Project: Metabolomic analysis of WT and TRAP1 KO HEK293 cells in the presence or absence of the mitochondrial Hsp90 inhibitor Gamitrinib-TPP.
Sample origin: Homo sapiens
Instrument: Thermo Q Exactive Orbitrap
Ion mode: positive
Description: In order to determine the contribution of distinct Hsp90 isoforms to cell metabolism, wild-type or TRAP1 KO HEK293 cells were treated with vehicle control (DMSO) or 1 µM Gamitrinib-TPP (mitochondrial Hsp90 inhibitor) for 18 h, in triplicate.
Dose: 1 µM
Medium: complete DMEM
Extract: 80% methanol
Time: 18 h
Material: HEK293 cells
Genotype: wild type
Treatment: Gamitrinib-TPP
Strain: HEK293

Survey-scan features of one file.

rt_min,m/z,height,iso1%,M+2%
8.09,295.057,3.9e4,-,-
8.09,366.044,3.9e4,-,-
8.09,150.068,2.7e4,-,-
8.09,203.103,2.5e4,-,-
8.09,100.050,2.5e4,-,-
8.09,441.040,1.8e4,-,-
8.09,205.064,1.7e4,-,-
8.11,152.071,4.5e4,-,-
8.11,100.039,4.1e4,-,-
8.11,352.011,4.0e4,-,-
8.11,176.029,2.3e4,-,-
8.11,251.981,2.3e4,-,-
8.11,218.936,2.1e4,-,-
8.13,125.082,1.8e4,-,-
8.13,153.065,1.8e4,-,-
8.13,205.138,1.7e4,-,-
8.15,334.964,2.8e4,-,-
8.15,438.938,1.8e4,-,-
8.18,252.016,7.2e4,-,-
8.18,156.985,2.2e4,-,-
8.18,316.953,2.1e4,-,-
8.18,323.002,1.8e4,-,-
8.18,383.011,1.7e4,-,-
8.20,307.025,7.7e4,20,-
8.20,217.006,4.9e4,-,-
8.20,150.977,4.5e4,-,-
8.20,195.011,4.5e4,-,-
8.20,276.126,2.6e4,-,-
8.20,174.995,2.4e4,-,-
8.20,250.981,1.7e4,-,-
8.22,389.028,2.6e4,-,-
8.22,374.994,1.7e4,-,-
8.24,236.038,2.5e5,12,17
8.24,216.993,2.4e4,-,-
8.26,166.072,9.9e4,-,-
8.26,292.992,5.4e4,-,-
8.26,359.017,5.0e4,-,-
8.26,235.004,2.9e4,-,-
8.28,277.014,1.4e5,15,14
8.28,353.000,2.2e4,-,-
8.31,194.118,1.8e5,-,-
8.31,209.052,2.5e4,-,-
8.31,317.007,2.1e4,-,-
8.31,278.903,1.7e4,-,-
8.33,148.097,1.4e5,-,-
8.33,184.062,3.2e4,-,-
8.33,158.118,3.2e4,-,-
8.33,223.008,2.8e4,-,-
8.33,228.098,1.8e4,-,-
8.33,444.894,1.8e4,-,-
8.33,229.962,1.7e4,-,-
8.33,323.909,1.6e4,-,-
8.35,144.927,1.8e5,-,-
8.35,186.995,9.9e4,-,-
8.35,329.007,9.0e4,18,-
8.35,208.025,4.1e4,-,-
8.35,226.988,3.1e4,-,-
8.35,147.959,2.8e4,-,-
8.35,218.034,2.6e4,-,-
8.35,304.008,2.4e4,-,-
8.35,286.943,1.8e4,-,-
8.35,278.956,1.7e4,-,-
8.35,244.191,1.7e4,-,-
8.35,411.010,1.6e4,-,-
8.37,247.004,2.7e5,13,13
8.37,262.982,1.3e5,-,-
8.37,148.993,6.3e4,-,-
8.37,179.994,4.1e4,-,-
8.37,189.970,3.7e4,-,-
8.37,286.996,3.3e4,-,-
8.37,220.971,3.1e4,-,-
8.37,184.920,3.1e4,-,-
8.37,234.918,3.0e4,-,-
8.37,106.972,2.9e4,-,-
8.37,237.979,2.2e4,-,-
8.37,338.884,2.2e4,-,-
8.37,265.956,1.9e4,-,-
8.37,250.949,1.8e4,-,-
8.37,288.030,1.8e4,-,-
8.37,266.006,1.8e4,-,-
8.37,296.918,1.7e4,-,-
8.37,224.979,1.7e4,-,-
8.39,322.910,8.8e4,-,-
8.39,244.932,3.6e4,-,-
8.39,344.984,3.2e4,-,-
8.39,207.028,3.0e4,-,-
8.39,321.914,2.5e4,-,-
8.39,302.974,2.4e4,-,-
8.39,204.994,2.3e4,-,-
8.39,270.965,2.2e4,-,-
8.39,160.901,2.1e4,-,-
8.39,160.133,2.0e4,-,-
8.39,173.078,1.8e4,-,-
8.39,323.040,1.8e4,-,-
8.39,213.931,1.7e4,-,-
8.42,168.946,9.0e4,-,-
8.42,210.957,3.0e4,-,-
8.42,164.930,1.9e4,-,-
8.44,224.128,1.0e5,-,-
8.44,225.029,3.1e4,-,-
8.44,123.941,2.6e4,-,-
8.44,165.058,1.9e4,-,-
8.46,304.061,1.1e5,17,15
8.46,107.967,1.1e5,-,-
8.46,320.039,4.6e4,-,-
8.46,386.064,3.1e4,-,-
8.46,240.109,2.4e4,-,-
8.46,278.029,1.7e4,-,-
8.48,193.118,2.2e5,6,-
8.48,263.085,2.1e5,14,14
8.48,279.063,9.1e4,-,-
8.48,202.043,6.2e4,-,-
8.48,247.028,3.9e4,-,-
8.48,180.978,2.8e4,-,-
8.48,220.009,2.0e4,-,-
8.48,282.080,2.0e4,-,-
8.48,380.048,1.8e4,-,-
8.48,218.016,1.6e4,-,-
8.50,188.054,8.3e4,-,-
8.50,244.053,7.7e4,-,-
8.50,361.119,5.5e4,-,-
8.50,217.118,5.2e4,-,-
8.50,178.024,4.1e4,-,-
8.50,301.111,2.8e4,-,-
8.50,377.096,2.5e4,-,-
8.50,374.213,2.2e4,-,-
8.50,268.014,1.9e4,-,-
8.50,226.085,1.8e4,-,-
8.50,153.065,1.7e4,-,-
8.52,257.081,5.7e4,-,-
8.52,262.091,4.2e4,-,-
8.52,200.027,4.1e4,-,-
8.52,242.037,3.6e4,-,-
8.52,320.143,3.5e4,-,-
8.52,317.155,3.5e4,-,-
8.52,302.046,3.1e4,-,-
8.52,359.103,2.8e4,-,-
8.52,336.120,2.8e4,-,-
8.52,353.099,2.4e4,-,-
8.52,103.131,2.0e4,-,-
8.52,203.076,1.7e4,-,-
8.52,172.097,1.7e4,-,-
8.54,241.103,2.1e5,11,16
8.54,116.065,1.9e5,-,-
8.54,187.108,1.4e5,9,-
8.54,118.075,1.3e5,-,-
8.54,116.063,9.0e4,-,-
8.54,261.069,7.0e4,-,-
8.54,198.087,6.9e4,-,-
8.54,372.198,6.2e4,-,-
8.54,118.080,6.0e4,-,-
8.54,299.095,5.5e4,-,-
8.54,116.061,5.1e4,-,-
8.54,394.180,4.8e4,-,-
8.54,297.080,4.0e4,-,-
8.54,337.122,4.0e4,-,-
8.54,334.104,3.6e4,-,-
8.54,416.161,3.6e4,-,-
8.54,314.138,3.4e4,-,-
8.54,277.047,3.1e4,-,-
8.54,245.012,2.9e4,-,-
8.54,318.127,2.4e4,-,-
8.54,298.161,2.2e4,-,-
8.54,200.076,1.9e4,-,-
8.54,418.177,1.8e4,-,-
8.57,118.082,2.0e5,-,-
8.57,116.085,5.2e4,-,-
8.57,392.164,4.4e4,-,-
8.57,315.140,4.0e4,-,-
8.57,168.052,3.7e4,-,-
8.57,175.119,3.0e4,-,-
8.57,430.141,3.0e4,-,-
8.57,373.083,2.7e4,-,-
8.57,331.117,2.4e4,-,-
8.57,414.146,2.1e4,-,-
8.57,231.972,2.0e4,-,-
8.59,119.083,1.1e5,-,-
8.59,428.125,5.5e4,-,-
8.59,186.087,4.8e4,-,-
8.59,116.106,4.6e4,-,-
8.59,422.120,4.0e4,-,-
8.59,116.037,3.8e4,-,-
8.59,313.074,3.7e4,-,-
8.59,408.158,3.5e4,-,-
8.59,296.145,3.0e4,-,-
8.59,444.102,2.9e4,-,-
8.61,311.058,1.7e5,-,-
8.61,219.097,1.7e5,-,-
8.61,255.065,1.5e5,-,-
8.61,182.032,1.3e5,-,-
8.61,406.143,1.3e5,26,19
8.61,326.102,8.6e4,-,-
8.61,200.049,7.4e4,-,-
8.61,426.109,5.5e4,-,-
8.61,312.122,5.4e4,-,-
8.61,386.177,4.9e4,-,-
8.61,332.106,4.9e4,-,-
8.61,116.082,4.6e4,-,-
8.61,348.084,4.0e4,-,-
8.61,214.038,3.8e4,-,-
8.61,306.080,3.4e4,-,-
8.61,198.061,3.3e4,-,-
8.61,577.133,2.6e4,-,-
8.61,442.086,2.2e4,-,-
8.61,194.048,2.1e4,-,-
8.61,235.080,2.1e4,-,-
8.63,241.079,1.9e5,-,-
8.63,159.113,1.6e5,-,-
8.63,384.161,9.3e4,29,28
8.63,462.083,8.0e4,-,-
8.63,116.079,7.6e4,-,-
8.63,329.119,5.1e4,-,-
8.63,218.138,4.5e4,-,-
8.63,555.151,4.3e4,-,-
8.63,334.160,3.8e4,-,-
8.63,96.056,3.8e4,-,-
8.63,370.182,3.6e4,-,-
8.63,257.053,3.3e4,-,-
8.63,263.061,3.2e4,-,-
8.63,96.064,3.0e4,-,-
8.63,456.065,2.7e4,-,-
8.63,313.124,2.6e4,-,-
8.63,368.166,2.4e4,-,-
8.63,125.025,2.1e4,-,-
8.63,126.103,1.9e4,-,-
8.63,246.108,1.9e4,-,-
8.65,157.097,2.3e5,9,-
8.65,239.087,2.0e5,-,-
8.65,398.123,1.0e5,-,-
8.65,327.158,9.9e4,-,-
8.65,440.088,5.5e4,-,-
8.65,420.104,5.1e4,-,-
8.65,400.138,4.8e4,-,-
8.65,310.124,4.0e4,-,-
8.65,442.104,3.7e4,-,-
8.65,426.122,3.0e4,-,-
8.65,118.093,2.9e4,-,-
8.65,700.171,2.9e4,-,-
8.65,219.019,2.7e4,-,-
8.65,241.085,2.6e4,-,-
8.65,310.107,2.6e4,-,-
8.65,258.082,2.6e4,-,-
8.65,351.101,2.2e4,-,-
8.65,121.086,2.0e4,-,-
8.65,134.081,1.9e4,-,-
8.67,138.052,1.9e5,-,-
8.67,404.127,1.9e5,25,11
8.67,156.102,1.7e5,-,-
8.67,382.145,1.6e5,28,-
8.67,250.051,1.5e5,-,-
8.67,231.134,1.1e5,-,-
8.67,294.093,1.1e5,-,-
8.67,404.140,9.1e4,-,-
8.67,154.026,7.8e4,-,-
8.67,549.148,7.4e4,-,-
8.67,308.109,7.1e4,-,-
8.67,533.170,6.7e4,39,-
8.67,591.111,5.2e4,-,-
8.67,201.061,5.0e4,-,-
8.67,96.081,4.7e4,-,-
8.67,319.030,4.0e4,-,-
8.67,267.095,3.7e4,-,-
8.67,245.149,3.3e4,-,-
8.67,310.071,3.3e4,-,-
8.67,119.092,2.9e4,-,-
8.67,643.061,2.5e4,-,-
8.67,322.054,2.5e4,-,-
8.67,109.076,2.3e4,-,-
8.67,756.115,2.3e4,-,-
8.67,301.013,1.6e4,-,-
8.69,569.131,1.7e5,34,32
8.69,476.062,1.6e5,21,-
8.69,440.101,1.4e5,-,-
8.69,324.086,1.4e5,-,-
8.69,289.077,1.3e5,-,-
8.69,605.091,1.1e5,34,42
8.69,627.087,1.0e5,30,-
8.69,396.125,9.1e4,21,-
8.69,434.084,7.1e4,-,-
8.69,420.122,5.9e4,36,-
8.69,585.108,5.6e4,-,-
8.69,327.104,5.5e4,-,-
8.69,373.975,4.5e4,-,-
8.69,398.140,4.5e4,-,-
8.69,412.102,4.3e4,-,-
8.69,591.127,4.1e4,-,-
8.69,338.013,3.8e4,-,-
8.69,758.114,3.1e4,-,-
8.69,547.149,2.8e4,-,-
8.69,742.138,2.7e4,-,-
8.69,736.132,2.2e4,-,-
8.69,220.101,1.8e4,-,-
8.71,418.106,9.0e4,24,-
8.71,454.081,6.4e4,-,-
8.71,152.071,5.1e4,-,-
8.71,492.037,4.0e4,-,-
8.71,385.101,3.2e4,-,-
8.71,117.102,2.3e4,-,-
8.71,240.089,2.3e4,-,-
8.71,220.043,2.1e4,-,-
8.71,140.082,2.0e4,-,-
8.73,189.987,1.6e5,-,-
8.73,192.074,1.1e5,-,-
8.73,190.107,6.2e4,-,-
8.73,116.057,5.6e4,-,-
8.73,239.106,5.1e4,-,-
8.73,171.076,3.9e4,-,-
8.73,330.091,3.6e4,-,-
8.73,432.086,3.0e4,-,-
8.73,230.186,2.8e4,-,-
8.73,116.038,2.7e4,-,-
8.73,171.090,2.5e4,-,-
8.73,778.110,2.5e4,-,-
8.73,116.097,2.3e4,-,-
8.73,563.127,2.1e4,-,-
8.73,261.088,2.0e4,-,-
8.73,328.161,1.7e4,-,-
8.75,130.050,2.2e5,-,-
8.75,253.067,1.4e5,10,-
8.75,203.139,1.3e5,-,-
8.75,341.012,1.3e5,-,-
8.75,160.097,7.9e4,-,-
8.75,621.069,4.3e4,-,-
8.75,338.066,4.3e4,-,-
8.75,448.063,3.7e4,-,-
8.75,410.015,3.1e4,-,-
8.75,341.082,3.0e4,-,-
8.75,241.154,2.7e4,-,-
8.75,441.105,2.7e4,-,-
8.75,365.063,2.4e4,-,-
8.75,283.122,2.0e4,-,-
8.75,295.095,1.9e4,-,-
8.75,152.032,1.8e4,-,-
8.75,120.081,1.7e4,-,-
8.77,360.047,7.7e4,-,-
8.77,143.081,5.1e4,-,-
8.77,282.119,5.0e4,-,-
8.77,382.109,3.6e4,-,-
8.77,349.085,2.9e4,-,-
8.77,161.092,2.5e4,-,-
8.77,214.056,1.9e4,-,-
8.77,197.053,1.8e4,-,-
8.77,248.170,1.7e4,-,-
8.79,158.092,1.1e5,-,-
8.79,344.070,1.0e5,20,36
8.79,269.044,7.4e4,-,-
8.79,451.952,2.8e4,-,-
8.79,249.016,2.0e4,-,-
8.79,583.110,2.0e4,-,-
8.79,274.965,1.7e4,-,-
8.79,470.045,1.6e4,-,-
8.81,150.058,9.5e4,-,-
8.81,258.991,7.7e4,-,-
8.81,262.128,3.6e4,-,-
8.81,211.969,3.0e4,-,-
8.81,371.067,2.9e4,-,-
8.81,347.020,2.3e4,-,-
8.81,387.044,2.1e4,-,-
8.81,213.113,1.8e4,-,-
8.81,147.076,1.7e4,-,-
8.84,291.026,5.3e4,-,-
8.84,385.046,4.6e4,-,-
8.84,401.023,2.4e4,-,-
8.84,271.990,1.9e4,-,-
8.84,409.021,1.8e4,-,-
8.84,135.066,1.7e4,-,-
8.86,312.111,2.0e5,14,-
8.86,334.093,9.4e4,-,-
8.86,195.996,8.4e4,-,-
8.86,275.049,6.4e4,-,-
8.86,214.006,5.7e4,-,-
8.86,294.043,4.9e4,-,-
8.86,279.978,3.5e4,-,-
8.86,87.055,1.7e4,-,-
8.88,256.017,9.4e4,-,-
8.88,316.025,7.5e4,-,-
8.88,231.972,3.2e4,-,-
8.88,398.028,2.6e4,-,-
8.88,86.024,2.4e4,-,-
8.90,356.075,3.1e4,-,-
8.90,332.002,3.0e4,-,-
8.92,343.048,1.9e4,-,-
8.94,229.155,7.5e4,-,-
8.94,212.072,1.8e4,-,-
8.97,189.087,2.0e5,9,-
8.97,208.025,3.7e4,-,-
8.97,172.060,2.7e4,-,-
8.97,189.970,1.9e4,-,-
8.99,244.932,2.7e4,-,-
8.99,302.974,2.6e4,-,-
8.99,226.012,2.4e4,-,-
8.99,196.097,2.2e4,-,-
8.99,220.971,2.1e4,-,-
9.01,211.069,2.2e5,-,-
9.01,329.007,1.1e5,-,-
9.01,262.982,1.1e5,-,-
9.01,186.995,9.9e4,-,-
9.01,411.010,2.1e4,-,-
9.01,182.025,2.0e4,-,-
9.03,252.033,7.6e4,21,-
